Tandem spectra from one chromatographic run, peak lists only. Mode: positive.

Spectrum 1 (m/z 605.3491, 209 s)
70.0692 (80)
86.1013 (78)
116.0744 (71)
120.0836 (100)
136.0789 (268)
147.0806 (131)
187.1474 (251)
215.1416 (999)
216.1453 (98)
229.1573 (68)
236.1159 (98)
244.1319 (612)
245.1330 (124)
265.1219 (264)
293.1161 (385)
313.1770 (70)
341.1741 (61)
391.1978 (114)

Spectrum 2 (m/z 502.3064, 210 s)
72.0862 (53)
137.0634 (196)
179.0739 (43)
235.1469 (183)
236.1311 (999)
237.1346 (160)
250.1467 (81)
253.1571 (65)
306.2202 (186)
307.2049 (208)
308.2081 (48)
324.2311 (149)
485.2659 (117)

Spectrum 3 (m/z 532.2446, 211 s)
86.1009 (407)
110.0753 (654)
120.0846 (346)
130.0692 (308)
130.0916 (233)
136.0792 (999)
159.0951 (433)
165.0585 (674)
182.0835 (796)
193.1006 (294)
195.0906 (259)
201.1265 (471)
206.1219 (272)
215.1419 (248)
229.1210 (629)
239.1057 (453)
366.1780 (246)
423.1997 (226)

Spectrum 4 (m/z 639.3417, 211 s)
116.0747 (303)
120.0843 (309)
263.1418 (999)
264.1453 (207)
265.1574 (387)
279.1354 (240)
281.1517 (125)
293.1529 (454)
295.1681 (712)
296.1703 (123)
313.1776 (351)
323.1621 (440)
331.1897 (213)
341.1734 (152)
440.2209 (320)
470.2306 (205)
555.2846 (147)
621.3145 (152)

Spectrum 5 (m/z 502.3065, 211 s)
72.0860 (44)
137.0631 (199)
179.0736 (42)
235.1469 (176)
236.1308 (999)
237.1341 (163)
250.1468 (71)
253.1573 (57)
306.2198 (143)
307.2047 (184)
324.2303 (123)
485.2669 (87)

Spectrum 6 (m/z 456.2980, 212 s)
86.1004 (557)
120.0843 (490)
126.1314 (390)
186.1275 (269)
200.1425 (592)
201.0582 (390)
214.0533 (314)
220.1362 (787)
229.1569 (999)
246.0776 (423)
259.0977 (347)
288.1245 (405)
291.2089 (716)
308.2353 (409)
323.0943 (502)
422.1607 (423)
439.1868 (418)
439.2615 (405)

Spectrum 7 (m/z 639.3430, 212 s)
116.0741 (310)
120.0841 (297)
263.1414 (999)
264.1458 (194)
265.1573 (447)
279.1362 (196)
281.1511 (109)
293.1520 (419)
295.1667 (711)
313.1769 (407)
323.1624 (454)
331.1892 (208)
341.1727 (178)
359.1843 (119)
440.2198 (300)
470.2293 (172)
555.2824 (116)
621.3113 (122)

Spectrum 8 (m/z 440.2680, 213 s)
107.0529 (98)
147.0477 (875)
148.0511 (91)
177.0586 (72)
201.0577 (165)
203.1206 (98)
204.1041 (403)
205.1365 (106)
206.1206 (999)
207.1228 (97)
220.1366 (94)
276.2102 (72)
277.1939 (314)
278.1983 (73)
294.2196 (312)
323.0940 (229)
422.1619 (75)
425.2453 (91)

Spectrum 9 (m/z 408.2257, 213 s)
72.0853 (107)
84.0485 (142)
86.1007 (777)
102.0587 (260)
110.0749 (157)
120.0843 (999)
130.0889 (110)
166.0891 (634)
167.0930 (89)
171.1532 (90)
197.1322 (88)
215.1420 (659)
216.1441 (93)
231.1167 (506)
243.1373 (177)
249.1263 (157)
277.1199 (499)
278.1237 (84)

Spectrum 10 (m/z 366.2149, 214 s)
84.0844 (56)
86.1016 (124)
110.0743 (44)
116.0724 (47)
120.0843 (999)
121.0892 (57)
130.0675 (62)
132.0854 (44)
136.0772 (44)
144.0846 (102)
145.1053 (58)
149.0636 (76)
159.0957 (137)
162.0944 (268)
173.1326 (71)
192.0742 (50)
207.1151 (820)
208.1178 (64)

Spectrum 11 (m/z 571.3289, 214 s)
86.1000 (85)
171.1513 (120)
206.1212 (644)
207.1234 (96)
229.1568 (132)
276.2079 (75)
277.1955 (184)
294.2202 (122)
342.2193 (98)
360.2311 (127)
405.2511 (183)
406.2419 (69)
423.2627 (150)
425.2490 (77)
442.2716 (333)
443.2751 (103)
569.3162 (999)
571.3211 (363)

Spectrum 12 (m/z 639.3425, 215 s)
116.0743 (332)
120.0845 (249)
218.1051 (280)
236.1156 (248)
251.1419 (183)
263.1417 (999)
264.1447 (169)
265.1572 (349)
279.1367 (329)
293.1521 (307)
295.1676 (625)
313.1783 (616)
323.1624 (489)
331.1890 (470)
341.1732 (342)
359.1841 (235)
440.2201 (218)
470.2307 (243)

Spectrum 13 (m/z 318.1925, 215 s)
130.0688 (131)
132.0844 (352)
142.0684 (70)
144.0841 (299)
159.0951 (999)
160.0974 (86)
170.0634 (143)
301.1569 (56)

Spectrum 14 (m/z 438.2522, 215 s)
119.0524 (76)
120.0849 (80)
147.0474 (999)
148.0508 (126)
201.0572 (121)
203.1202 (52)
204.1049 (624)
205.1073 (99)
206.1201 (119)
221.1304 (87)
229.1569 (65)
256.0643 (52)
275.1786 (169)
291.0676 (49)
292.2046 (389)
293.2086 (73)
323.0943 (208)
422.1605 (43)

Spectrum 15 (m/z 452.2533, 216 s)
86.1009 (143)
100.0795 (332)
110.0759 (43)
120.0846 (126)
146.0846 (999)
147.0882 (105)
156.0701 (94)
166.0895 (78)
213.1630 (78)
229.1573 (64)
241.1585 (59)
259.1671 (205)

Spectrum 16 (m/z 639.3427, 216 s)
116.0742 (340)
120.0844 (245)
218.1051 (286)
236.1155 (258)
251.1418 (201)
263.1416 (999)
264.1451 (178)
265.1570 (387)
279.1364 (306)
293.1519 (327)
295.1677 (668)
313.1780 (622)
323.1626 (487)
331.1888 (490)
341.1734 (326)
359.1836 (213)
440.2195 (229)
470.2300 (238)

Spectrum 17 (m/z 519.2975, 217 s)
86.1005 (229)
116.0742 (528)
120.0844 (553)
173.1317 (223)
183.1517 (82)
201.1260 (147)
206.1201 (154)
211.1466 (999)
212.1502 (128)
229.1570 (347)
230.1596 (62)
239.1420 (423)
240.1444 (71)
257.1523 (225)
263.1413 (590)
264.1449 (92)
386.2080 (64)
425.2482 (62)

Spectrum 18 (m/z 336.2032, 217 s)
86.1011 (502)
103.0576 (67)
110.0756 (87)
120.0842 (999)
121.0867 (77)
132.1050 (44)
143.1214 (792)
144.1262 (71)
166.0885 (148)
177.1055 (109)

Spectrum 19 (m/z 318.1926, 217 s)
86.0992 (51)
105.0727 (75)
107.0536 (68)
110.0756 (78)
116.0746 (50)
120.0847 (147)
130.0684 (165)
130.0918 (56)
131.0909 (47)
132.0845 (354)
136.0789 (47)
144.0844 (292)
158.1188 (46)
159.0949 (999)
160.0979 (63)
170.0640 (106)
243.1025 (109)
270.2084 (67)

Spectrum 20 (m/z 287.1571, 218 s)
93.0744 (40)
108.0484 (59)
158.0641 (47)
215.1280 (999)
216.1292 (67)

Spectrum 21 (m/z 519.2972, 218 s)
86.1007 (192)
116.0742 (548)
118.0898 (138)
120.0842 (519)
173.1313 (168)
183.1528 (92)
201.1259 (101)
206.1208 (65)
211.1471 (999)
212.1501 (166)
229.1573 (354)
231.1721 (139)
239.1417 (438)
240.1443 (69)
257.1519 (236)
259.1659 (82)
263.1415 (630)
264.1443 (145)

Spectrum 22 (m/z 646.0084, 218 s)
86.1002 (196)
130.0542 (79)
136.0792 (63)
147.0800 (287)
169.1373 (105)
185.1680 (282)
187.1465 (117)
197.1320 (132)
200.1420 (68)
201.1261 (65)
213.1628 (170)
215.1413 (147)
227.1063 (66)
229.1222 (65)
229.1575 (151)
244.1317 (999)
245.1339 (136)
342.2055 (70)

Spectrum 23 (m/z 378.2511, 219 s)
72.0853 (206)
86.1007 (999)
87.1036 (60)
104.0564 (70)
120.0846 (729)
166.0891 (226)
172.1180 (223)
176.1094 (121)
185.1678 (755)
186.1716 (99)
187.1481 (116)
213.1640 (111)
217.1379 (164)
221.1305 (68)
229.1568 (80)
233.1509 (67)
265.1566 (83)
304.1484 (52)

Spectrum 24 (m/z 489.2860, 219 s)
86.1006 (207)
98.1010 (152)
110.0741 (95)
116.0744 (231)
120.0842 (608)
136.0785 (75)
145.0640 (368)
147.1168 (86)
159.0941 (82)
171.1524 (191)
180.1062 (75)
199.1468 (999)
200.1494 (123)
227.1414 (318)
229.1566 (70)
231.1364 (70)
233.1668 (114)
263.1414 (224)

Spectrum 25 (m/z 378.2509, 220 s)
70.0701 (132)
72.0857 (117)
86.1007 (459)
103.0586 (52)
110.0746 (44)
120.0843 (999)
121.0889 (96)
132.1052 (55)
159.0945 (54)
166.0895 (72)
172.1179 (85)
176.1102 (140)
185.1678 (240)
187.1474 (132)
217.1357 (141)
221.1310 (55)
229.1575 (144)
233.1569 (77)

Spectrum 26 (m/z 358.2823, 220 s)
84.0857 (72)
86.1005 (999)
87.1041 (46)
110.0751 (114)
116.0744 (63)
120.0845 (156)
130.0691 (79)
130.0869 (48)
132.1049 (42)
159.0956 (150)
170.0627 (89)
199.1831 (344)
245.1886 (103)
249.1024 (40)
267.1096 (41)
289.1639 (182)

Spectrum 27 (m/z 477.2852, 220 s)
86.1005 (60)
116.0741 (305)
120.0843 (374)
142.1260 (45)
187.1469 (999)
188.1503 (137)
215.1417 (334)
216.1452 (49)
263.1414 (356)
264.1442 (63)

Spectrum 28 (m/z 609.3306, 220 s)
116.0736 (407)
120.0843 (409)
188.0952 (249)
206.1046 (999)
215.1416 (186)
221.1307 (217)
249.1247 (245)
263.1413 (992)
264.1446 (201)
265.1571 (680)
283.1679 (454)
293.1515 (541)
301.1780 (411)
311.1614 (287)
319.1883 (604)
347.1843 (334)
397.2452 (253)
440.2191 (201)

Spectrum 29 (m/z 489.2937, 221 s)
70.0698 (190)
84.0843 (121)
86.0999 (365)
98.1001 (181)
110.0742 (230)
116.0746 (382)
120.0840 (766)
136.0791 (166)
145.0642 (377)
159.0963 (174)
171.1146 (118)
171.1533 (181)
183.1156 (124)
199.1463 (999)
200.1471 (181)
227.1402 (322)
233.1676 (221)
263.1406 (375)

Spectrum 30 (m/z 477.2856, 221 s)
86.1004 (55)
116.0742 (307)
120.0844 (400)
121.0877 (41)
142.1259 (45)
187.1471 (999)
188.1502 (116)
215.1416 (270)
263.1414 (287)
264.1442 (52)

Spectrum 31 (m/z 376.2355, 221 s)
70.0702 (280)
86.1007 (231)
110.0754 (50)
120.0844 (976)
121.0878 (43)
166.0891 (65)
172.1169 (77)
183.1512 (108)
211.1485 (43)
217.1375 (172)
219.1522 (71)
229.1569 (373)
233.1676 (57)
263.1415 (999)
264.1421 (102)
279.1723 (91)
303.1445 (97)

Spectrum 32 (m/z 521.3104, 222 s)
86.1007 (235)
100.0794 (149)
116.0743 (744)
118.0899 (875)
120.0842 (786)
173.1315 (122)
201.1274 (102)
211.1472 (999)
212.1514 (136)
229.1582 (425)
231.1731 (832)
232.1774 (144)
239.1416 (482)
257.1512 (253)
259.1671 (335)
263.1412 (961)
264.1454 (152)
406.2349 (102)

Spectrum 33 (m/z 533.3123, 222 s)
86.1004 (148)
112.0797 (92)
116.0740 (481)
120.0845 (406)
130.0899 (145)
132.0688 (554)
157.1120 (61)
225.1621 (427)
226.1653 (72)
229.1215 (59)
243.1725 (114)
245.1521 (999)
246.1558 (103)
253.1566 (233)
263.1413 (775)
264.1447 (104)
271.1678 (58)
273.1469 (388)

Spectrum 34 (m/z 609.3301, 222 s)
116.0741 (312)
120.0836 (391)
188.0936 (224)
206.1044 (960)
221.1319 (198)
249.1263 (202)
263.1411 (999)
264.1437 (201)
265.1581 (549)
283.1668 (386)
293.1519 (492)
301.1791 (275)
311.1631 (228)
319.1878 (497)
329.1730 (163)
347.1832 (354)
397.2437 (280)
440.2183 (185)

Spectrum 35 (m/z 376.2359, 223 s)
70.0703 (183)
72.0858 (68)
86.1010 (186)
110.0745 (44)
120.0841 (999)
121.0883 (72)
172.1184 (122)
183.1536 (44)
185.1688 (55)
217.1382 (144)
219.1521 (113)
229.1571 (251)
263.1410 (297)
279.1729 (92)

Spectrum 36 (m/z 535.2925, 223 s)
86.0641 (48)
86.1007 (153)
112.0793 (70)
116.0741 (433)
120.0841 (469)
130.0898 (105)
132.0690 (631)
133.0719 (44)
225.1624 (325)
243.1725 (100)
245.1519 (999)
246.1554 (151)
253.1565 (177)
263.1415 (655)
264.1450 (116)
273.1475 (372)
274.1490 (56)
533.2600 (87)

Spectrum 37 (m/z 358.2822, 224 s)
86.1007 (999)
87.1039 (55)
120.0841 (56)
132.1069 (89)
147.1203 (43)
199.1833 (366)
227.1785 (64)
245.1883 (197)

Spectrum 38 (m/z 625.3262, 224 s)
116.0741 (127)
120.0851 (61)
204.0886 (57)
222.0995 (321)
251.1399 (59)
263.1411 (285)
264.1454 (70)
279.1363 (66)
281.1515 (90)
299.1641 (98)
309.1465 (72)
317.1722 (86)
335.1830 (176)
363.1779 (137)
477.9888 (45)
540.0049 (106)
622.0300 (999)
623.0330 (262)

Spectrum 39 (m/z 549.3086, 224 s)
86.1003 (46)
100.0796 (133)
116.0742 (305)
120.0842 (243)
144.1054 (51)
146.0844 (999)
147.0869 (62)
239.1783 (322)
240.1803 (49)
241.1580 (50)
259.1676 (659)
260.1701 (105)
263.1416 (491)
264.1447 (81)
267.1723 (132)
287.1627 (354)
288.1655 (52)
434.2293 (52)

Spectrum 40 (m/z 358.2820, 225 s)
86.1007 (999)
120.0843 (67)
132.1040 (59)
199.1842 (368)
200.1869 (47)
227.1796 (47)
245.1888 (150)

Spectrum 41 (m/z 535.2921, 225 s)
86.1004 (170)
112.0792 (78)
116.0741 (424)
120.0842 (454)
130.0894 (150)
132.0689 (638)
187.1470 (60)
225.1622 (313)
226.1668 (55)
243.1722 (157)
245.1518 (999)
246.1549 (154)
253.1568 (195)
263.1419 (726)
264.1448 (125)
271.1664 (69)
273.1467 (368)
274.1506 (57)

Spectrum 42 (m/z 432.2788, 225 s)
86.1004 (558)
120.0836 (175)
129.1060 (198)
130.0888 (176)
136.0788 (999)
147.1169 (247)
159.0958 (197)
187.1102 (231)
215.1065 (340)
229.1591 (191)
249.1632 (190)
251.1064 (211)
260.2000 (179)
263.1437 (147)
273.1271 (314)
279.0990 (607)
328.1882 (160)
378.1685 (190)

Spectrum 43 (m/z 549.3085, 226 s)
86.1007 (57)
100.0795 (130)
116.0743 (296)
120.0844 (236)
146.0845 (999)
147.0879 (73)
239.1782 (215)
241.1579 (46)
259.1678 (721)
260.1707 (97)
263.1414 (420)
264.1451 (78)
267.1724 (80)
287.1627 (322)
288.1668 (52)
434.2303 (45)

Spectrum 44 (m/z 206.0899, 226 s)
118.0693 (40)
128.0527 (332)
132.0483 (106)
146.0633 (999)
147.0664 (46)

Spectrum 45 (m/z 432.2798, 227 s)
70.0697 (377)
86.1009 (695)
116.0747 (247)
120.0843 (860)
130.0694 (221)
136.0795 (773)
143.0476 (237)
146.0829 (269)
147.1172 (398)
159.0932 (617)
170.0644 (235)
177.1052 (243)
187.1103 (443)
199.1848 (245)
228.0660 (687)
229.1568 (999)
274.1213 (263)
279.0997 (342)

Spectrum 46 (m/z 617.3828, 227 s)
86.1009 (68)
120.0842 (80)
147.0796 (182)
187.1474 (43)
227.1055 (57)
233.1675 (261)
244.1317 (999)
245.1345 (124)
261.1617 (193)
262.1649 (40)
357.2164 (55)

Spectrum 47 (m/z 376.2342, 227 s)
70.0702 (250)
86.1008 (134)
93.0742 (63)
107.0906 (56)
110.0753 (103)
120.0841 (794)
121.0911 (61)
130.0696 (68)
132.0842 (91)
159.0947 (291)
170.0627 (335)
171.0667 (56)
180.1058 (79)
183.1533 (60)
217.1353 (105)
229.1576 (999)
230.1612 (69)
263.1425 (84)

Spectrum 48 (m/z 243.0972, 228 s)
103.0576 (62)
118.0683 (42)
130.0685 (93)
145.0796 (238)
157.0685 (45)
170.0744 (281)
172.0904 (999)
173.0921 (81)
190.1004 (52)
198.0691 (839)
199.0719 (71)
200.0843 (126)
216.0794 (648)
217.0838 (61)

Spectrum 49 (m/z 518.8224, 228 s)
84.0488 (197)
86.1008 (304)
120.0842 (999)
129.1054 (171)
130.0893 (210)
140.0741 (513)
147.1159 (357)
184.1101 (229)
185.0944 (328)
211.1465 (218)
212.1052 (235)
221.1312 (196)
233.1672 (309)
239.1409 (210)
260.1985 (404)
270.1473 (276)
509.8001 (207)
510.3028 (177)

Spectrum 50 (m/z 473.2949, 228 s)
70.0703 (199)
86.1004 (238)
116.0743 (262)
120.0846 (583)
159.0955 (134)
172.1176 (180)
183.1523 (88)
187.1472 (574)
200.1422 (121)
201.1260 (169)
215.1428 (286)
217.1398 (279)
228.1354 (69)
229.1239 (104)
229.1575 (999)
230.1603 (114)
263.1418 (310)
360.1940 (96)

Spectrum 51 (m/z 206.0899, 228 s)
118.0688 (42)
128.0524 (329)
132.0481 (103)
146.0635 (999)
147.0676 (102)

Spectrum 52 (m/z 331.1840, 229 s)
86.1001 (87)
109.1054 (52)
121.1058 (51)
137.1005 (42)
145.1053 (52)
159.1195 (40)
225.0942 (54)
241.1995 (72)
251.1849 (51)
259.1544 (999)
259.2088 (50)
260.1575 (114)
269.1935 (84)
273.1733 (46)
287.2039 (68)

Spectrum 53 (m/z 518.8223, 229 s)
86.1008 (461)
120.0843 (999)
129.1053 (190)
130.0897 (250)
140.0738 (422)
147.1168 (454)
184.1106 (187)
185.0950 (210)
189.0896 (139)
202.1203 (140)
212.1049 (287)
221.1315 (218)
233.1673 (310)
260.1992 (356)
270.1476 (270)
284.1629 (178)
288.1572 (147)
359.1722 (136)

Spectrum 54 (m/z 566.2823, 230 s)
86.1013 (187)
110.0756 (210)
130.0686 (999)
132.0842 (99)
132.1058 (186)
136.0787 (102)
159.0947 (980)
160.0988 (123)
187.0901 (99)
187.1474 (106)
212.1054 (227)
215.1441 (98)
233.1522 (399)
234.1377 (275)
235.1214 (548)
331.1540 (266)
484.3067 (96)
512.2256 (98)

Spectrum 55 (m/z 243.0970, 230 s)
130.0692 (117)
145.0771 (122)
157.0674 (78)
170.0739 (181)
172.0898 (999)
173.0944 (79)
190.0999 (42)
197.0841 (69)
198.0687 (736)
199.0722 (70)
200.0822 (73)
216.0780 (446)

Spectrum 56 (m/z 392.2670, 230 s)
86.1002 (870)
93.0743 (110)
105.0732 (117)
110.0754 (117)
120.0848 (195)
130.0679 (326)
132.0836 (242)
133.1044 (95)
144.0847 (196)
146.0616 (139)
159.0950 (999)
160.0974 (120)
170.0627 (219)
180.1047 (210)
181.1079 (106)
188.0730 (180)
199.1828 (361)
245.0953 (184)

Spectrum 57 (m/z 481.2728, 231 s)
85.0326 (398)
86.1004 (100)
120.0839 (216)
126.0251 (583)
144.1053 (149)
149.1358 (188)
167.1465 (151)
173.1319 (155)
180.1052 (101)
213.1526 (97)
231.1618 (340)
269.1766 (202)
302.1442 (219)
315.1825 (105)
320.1548 (123)
355.2633 (184)
356.2451 (999)
357.2482 (241)

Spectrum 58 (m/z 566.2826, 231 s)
86.1018 (206)
110.0756 (222)
120.0833 (246)
130.0685 (999)
132.1057 (295)
136.0784 (219)
159.0951 (895)
160.0993 (386)
201.1260 (132)
212.1063 (271)
215.1413 (130)
233.1528 (400)
234.1377 (254)
235.1214 (382)
263.1426 (186)
273.1821 (157)
278.1160 (137)
331.1533 (298)

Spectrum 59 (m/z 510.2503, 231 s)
86.0997 (122)
120.0834 (222)
136.0783 (182)
157.9902 (194)
180.1052 (107)
184.0763 (83)
188.0375 (220)
201.1247 (96)
215.1279 (178)
229.1576 (104)
260.0574 (365)
273.1694 (487)
318.1015 (129)
331.2097 (412)
357.2259 (999)
358.2298 (175)
376.1419 (316)
434.1795 (212)

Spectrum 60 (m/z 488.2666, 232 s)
86.1001 (340)
108.0159 (352)
116.0740 (161)
120.0845 (233)
132.1039 (132)
136.0800 (145)
145.0634 (211)
152.0409 (310)
159.0931 (171)
166.0545 (230)
180.0320 (325)
199.1841 (180)
201.1262 (139)
215.1409 (327)
238.0768 (999)
243.1367 (304)
263.1419 (210)
486.3143 (115)

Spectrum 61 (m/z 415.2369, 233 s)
72.0858 (117)
86.0997 (78)
107.0529 (325)
120.0839 (123)
137.0629 (784)
138.0658 (78)
143.1210 (62)
149.0631 (100)
159.0945 (103)
179.0737 (107)
220.1361 (999)
221.1376 (125)
237.1622 (590)
238.1661 (93)
250.1465 (845)
251.1494 (118)
267.1729 (495)
268.1760 (96)

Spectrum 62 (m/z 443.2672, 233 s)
107.0530 (134)
130.1263 (232)
136.0791 (64)
206.1203 (999)
207.1237 (142)
277.1932 (86)
278.1778 (203)
279.1808 (47)
295.2042 (353)
296.2072 (67)

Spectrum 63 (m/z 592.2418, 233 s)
86.1003 (91)
120.0854 (114)
126.0256 (233)
159.0942 (109)
208.0643 (83)
209.1353 (999)
210.1385 (172)
215.1448 (82)
227.1451 (165)
315.2130 (131)
333.2225 (729)
334.2287 (199)
343.1650 (110)
351.2344 (477)
352.2365 (153)
458.2379 (165)
476.2481 (675)
477.2510 (198)

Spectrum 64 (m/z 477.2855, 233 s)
86.1008 (167)
101.0745 (47)
116.0743 (310)
120.0844 (464)
121.0876 (49)
142.1258 (40)
159.0945 (40)
169.1363 (44)
187.1474 (999)
188.1493 (120)
215.1415 (327)
216.1457 (45)
233.1667 (50)
263.1409 (391)
264.1450 (82)
345.1862 (53)

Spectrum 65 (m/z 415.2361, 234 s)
72.0850 (124)
86.1008 (151)
107.0529 (356)
137.0633 (765)
138.0663 (75)
143.1210 (150)
149.0625 (119)
159.0948 (87)
171.1158 (82)
179.0734 (137)
220.1360 (999)
221.1396 (144)
237.1624 (550)
238.1667 (74)
250.1468 (835)
251.1499 (141)
267.1726 (476)
268.1768 (77)

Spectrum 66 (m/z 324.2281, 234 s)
86.1001 (250)
91.0578 (254)
93.0729 (101)
105.0735 (380)
107.0521 (100)
109.0681 (199)
119.0896 (139)
130.0531 (119)
131.0891 (425)
132.1033 (192)
133.1048 (999)
147.0828 (92)
147.1203 (420)
149.0990 (311)
151.0786 (197)
151.1161 (134)
175.1157 (267)
193.1250 (109)

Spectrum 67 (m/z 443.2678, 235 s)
107.0530 (154)
130.1262 (245)
206.1204 (999)
207.1237 (157)
277.1938 (73)
278.1775 (196)
295.2040 (352)
296.2075 (72)

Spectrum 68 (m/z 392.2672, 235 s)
86.1008 (601)
110.0738 (44)
120.0844 (999)
121.0875 (90)
159.0955 (63)
166.0880 (57)
175.0786 (42)
199.1836 (216)
233.1662 (122)
271.1712 (43)
279.1726 (175)
342.2439 (51)
359.2698 (50)
360.2586 (45)
377.2825 (151)

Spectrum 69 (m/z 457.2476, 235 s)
70.0705 (88)
86.1008 (173)
107.0526 (204)
116.0743 (74)
126.0949 (283)
143.1220 (120)
144.1052 (264)
199.1835 (135)
206.1203 (999)
207.1232 (167)
227.1787 (71)
229.1572 (551)
230.1598 (70)
251.1418 (61)
291.1732 (156)
292.1582 (184)
309.1840 (468)
310.1862 (72)

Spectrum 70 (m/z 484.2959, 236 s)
107.0533 (96)
114.0957 (51)
171.1521 (74)
205.1374 (40)
206.1205 (999)
207.1236 (140)
277.1927 (184)
318.2199 (456)
319.2119 (120)
336.2299 (425)
337.2331 (101)
484.2997 (105)

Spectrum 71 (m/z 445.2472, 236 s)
72.0856 (52)
137.0631 (581)
138.0664 (53)
179.0730 (116)
250.1463 (999)
251.1496 (170)
267.1729 (752)
268.1761 (128)

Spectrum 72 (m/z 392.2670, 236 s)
86.1008 (909)
91.0603 (109)
105.0739 (104)
110.0757 (105)
120.0846 (999)
121.1028 (129)
135.1200 (127)
159.0949 (211)
167.0734 (116)
175.0781 (152)
199.1844 (476)
233.1697 (130)
279.1721 (199)
318.1620 (266)
342.2451 (183)
359.2685 (181)
377.2811 (399)
390.1851 (140)

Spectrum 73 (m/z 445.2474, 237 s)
72.0856 (69)
137.0630 (705)
138.0663 (69)
179.0732 (136)
250.1461 (999)
251.1494 (170)
267.1726 (662)
268.1757 (114)

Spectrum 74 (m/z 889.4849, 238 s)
250.1455 (190)
267.1720 (472)
268.1770 (74)
445.2344 (999)
446.2376 (274)
447.2421 (41)

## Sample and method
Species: Mus musculus
Instrument: impact
Run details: latitude and longitude as deposited: 32.84 N, 117.26 W; treatment: uninfected control; infection phase: post; method: LC-MS C18 positive ESI, maXis Impact; health: healthy; extract: 50% methanol; time: day 28 post-infection; material: feces
